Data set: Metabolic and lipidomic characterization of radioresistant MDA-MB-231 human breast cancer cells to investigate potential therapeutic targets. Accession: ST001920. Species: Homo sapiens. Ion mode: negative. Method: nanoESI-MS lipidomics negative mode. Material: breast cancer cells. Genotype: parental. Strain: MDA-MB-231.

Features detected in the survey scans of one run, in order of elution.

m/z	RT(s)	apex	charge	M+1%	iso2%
1066.3	76	2.5e3	-	-	-
774.7	76	2.3e3	-	-	-
616.0	76	4.8e3	-	-	-
844.5	76	2.8e3	1	76	-
577.3	76	3.5e3	-	-	-
1039.5	76	2.7e3	-	-	-
577.2	76	2.6e3	-	-	-
624.2	76	2.3e3	-	-	-
808.0	76	4.8e3	-	-	-
641.1	76	2.9e3	-	-	-
722.5	76	2.8e3	-	-	-
832.4	76	2.8e3	-	-	-
820.4	76	2.3e3	-	-	-
1012.8	76	2.1e3	-	-	-
888.6	76	4.1e3	-	-	-
774.5	76	2.8e3	-	-	-
606.1	76	2.7e3	-	-	-
835.1	76	2.4e3	-	-	-
857.6	76	2.2e3	-	-	-
820.6	76	2.0e3	-	-	-
611.3	76	5.3e3	-	-	-
716.5	76	2.8e3	-	-	-
806.4	76	2.8e3	-	-	-
630.8	76	2.5e3	-	-	-
844.7	76	2.3e3	-	-	-
588.1	76	4.3e3	-	-	-
836.6	76	3.9e3	1	50	-
606.7	76	3.7e3	-	-	-
607.7	76	3.4e3	-	-	-
810.5	76	3.3e3	-	-	-
632.7	76	2.6e3	-	-	-
623.0	76	2.5e3	-	-	-
1042.9	76	2.3e3	-	-	-
582.7	77	5.4e3	-	-	-
512.1	77	3.0e3	-	-	-
533.1	77	2.9e3	-	-	-
575.0	77	2.5e3	-	-	-
875.4	77	2.3e3	-	-	-
578.1	77	5.6e3	-	-	-
550.6	77	3.3e3	-	-	-
510.3	77	3.3e3	-	-	-
642.1	77	2.8e3	-	-	-
630.3	77	2.7e3	-	-	-
1065.0	77	2.6e3	-	-	-
532.9	77	2.5e3	-	-	-
597.6	77	2.3e3	-	-	-
721.7	77	2.2e3	-	-	-
835.6	77	4.8e3	-	-	-
613.0	77	4.4e3	-	-	-
861.6	77	4.0e3	-	-	-
789.8	77	3.7e3	-	-	-
591.4	77	3.5e3	-	-	-
804.5	77	2.8e3	-	-	-
812.5	77	2.6e3	-	-	-
773.5	77	2.5e3	-	-	-
601.3	77	2.1e3	-	-	-
509.2	77	5.0e3	-	-	-
835.8	77	4.6e3	-	-	-
597.2	77	2.9e3	-	-	-
744.7	77	2.7e3	-	-	-
764.6	77	2.3e3	-	-	-
539.8	77	2.2e3	-	-	-
774.8	77	2.1e3	-	-	-
759.7	77	5.3e3	-	-	-
810.2	77	2.8e3	-	-	-
615.4	77	2.7e3	-	-	-
1064.8	77	2.6e3	-	-	-
592.2	77	4.7e3	-	-	-
612.4	77	4.0e3	-	-	-
836.5	77	4.0e3	-	-	-
578.5	77	3.9e3	-	-	-
580.2	77	3.7e3	-	-	-
889.6	77	3.5e3	-	-	-
540.5	77	2.2e3	-	-	-
886.6	77	5.4e3	-	-	-
642.1	77	3.0e3	-	-	-
831.8	77	2.9e3	-	-	-
750.6	77	2.8e3	-	-	-
732.3	77	2.6e3	-	-	-
814.5	77	2.1e3	-	-	-
1043.5	77	2.1e3	-	-	-
619.2	77	2.1e3	-	-	-
607.9	78	3.7e3	-	-	-
719.6	78	2.6e3	-	-	-
830.4	78	2.1e3	-	-	-
538.2	78	4.9e3	-	-	-
613.2	78	4.7e3	-	-	-
810.1	78	3.6e3	1	67	-
599.7	78	2.9e3	-	-	-
778.6	78	2.4e3	1	69	-
643.1	78	2.3e3	-	-	-
636.0	78	2.3e3	-	-	-
648.3	78	2.3e3	-	-	-
575.2	78	2.1e3	-	-	-
606.2	78	2.4e3	-	-	-
548.1	78	2.3e3	-	-	-
774.2	78	2.2e3	-	-	-
838.6	78	2.2e3	-	-	-
631.2	78	2.1e3	-	-	-
748.6	78	4.9e3	-	-	-
758.1	78	4.3e3	-	-	-
596.7	78	3.1e3	-	-	-
890.6	78	2.2e3	-	-	-
578.0	78	5.6e3	1	54	-
587.9	78	4.7e3	-	-	-
589.2	78	4.4e3	-	-	-
590.2	78	4.2e3	-	-	-
864.6	78	3.7e3	-	-	-
775.6	78	3.0e3	1	74	-
567.7	78	2.9e3	-	-	-
1062.5	78	2.7e3	-	-	-
589.6	78	2.4e3	-	-	-
637.0	78	2.1e3	-	-	-
582.9	78	5.6e3	-	-	-
567.1	78	4.5e3	-	-	-
819.4	78	3.4e3	-	-	-
1014.4	78	2.5e3	1	61	-
804.5	78	2.3e3	-	-	-
792.2	78	2.3e3	-	-	-
805.7	78	2.9e3	-	-	-
548.9	78	2.9e3	-	-	-
1064.4	78	2.6e3	-	-	-
1066.8	78	2.4e3	-	-	-
1036.0	78	2.3e3	-	-	-
1036.4	78	2.3e3	-	-	-
639.1	78	2.2e3	-	-	-
1035.7	78	2.1e3	-	-	-
616.1	78	5.6e3	-	-	-
807.7	78	5.4e3	-	-	-
550.1	78	3.6e3	-	-	-
533.1	78	3.2e3	-	-	-
601.9	78	2.8e3	-	-	-
862.6	78	2.4e3	-	-	-
533.9	78	2.3e3	-	-	-
629.9	78	2.2e3	-	-	-
561.6	79	4.9e3	-	-	-
577.7	79	3.9e3	-	-	-
540.1	79	3.0e3	-	-	-
816.4	79	2.9e3	-	-	-
618.3	79	2.8e3	-	-	-
600.5	79	2.4e3	-	-	-
838.4	79	2.1e3	-	-	-
789.4	79	5.2e3	-	-	-
775.6	79	3.1e3	-	-	-
746.5	79	2.7e3	-	-	-
576.8	79	2.6e3	-	-	-
1067.5	79	2.4e3	-	-	-
1063.1	79	2.3e3	-	-	-
745.6	79	2.0e3	-	-	-
808.3	79	4.3e3	1	64	-
588.3	79	4.0e3	-	-	-
766.5	79	3.2e3	1	53	-
581.0	79	3.1e3	-	-	-
597.0	79	3.0e3	-	-	-
633.2	79	3.0e3	-	-	-
1061.1	79	2.5e3	-	-	-
791.4	79	2.5e3	-	-	-
638.1	79	2.2e3	-	-	-
1090.1	79	2.1e3	-	-	-
789.5	79	5.5e3	-	-	-
552.2	79	3.8e3	-	-	-
569.1	79	2.8e3	-	-	-
791.4	79	2.7e3	-	-	-
550.9	79	2.5e3	-	-	-
626.2	79	2.3e3	-	-	-
539.0	79	5.3e3	-	-	-
575.9	79	4.1e3	-	-	-
509.5	79	3.8e3	-	-	-
861.6	79	3.6e3	-	-	-
589.8	79	3.3e3	-	-	-
758.9	79	3.1e3	-	-	-
631.0	79	2.8e3	-	-	-
784.4	79	2.4e3	-	-	-
1014.5	79	2.4e3	-	-	-
638.3	79	2.2e3	-	-	-
593.7	79	5.3e3	-	-	-
810.4	79	3.5e3	-	-	-
640.0	79	3.0e3	-	-	-
615.1	79	2.9e3	-	-	-
578.8	79	2.4e3	-	-	-
857.6	79	2.1e3	-	-	-
844.2	79	2.1e3	-	-	-
616.0	79	5.0e3	1	60	-
611.7	79	4.1e3	-	-	-
1063.6	79	2.8e3	-	-	-
556.5	79	2.7e3	-	-	-
811.1	79	2.5e3	-	-	-
637.0	79	2.1e3	-	-	-
595.4	79	4.6e3	-	-	-
560.5	79	3.2e3	-	-	-
581.0	79	2.7e3	-	-	-
1066.8	79	2.6e3	-	-	-
1068.1	79	2.5e3	-	-	-
837.6	79	2.5e3	-	-	-
630.5	79	2.4e3	-	-	-
1039.3	79	2.3e3	-	-	-
507.0	79	2.3e3	-	-	-
749.6	79	2.2e3	-	-	-
785.1	80	5.0e3	-	-	-
792.5	80	2.6e3	1	71	-
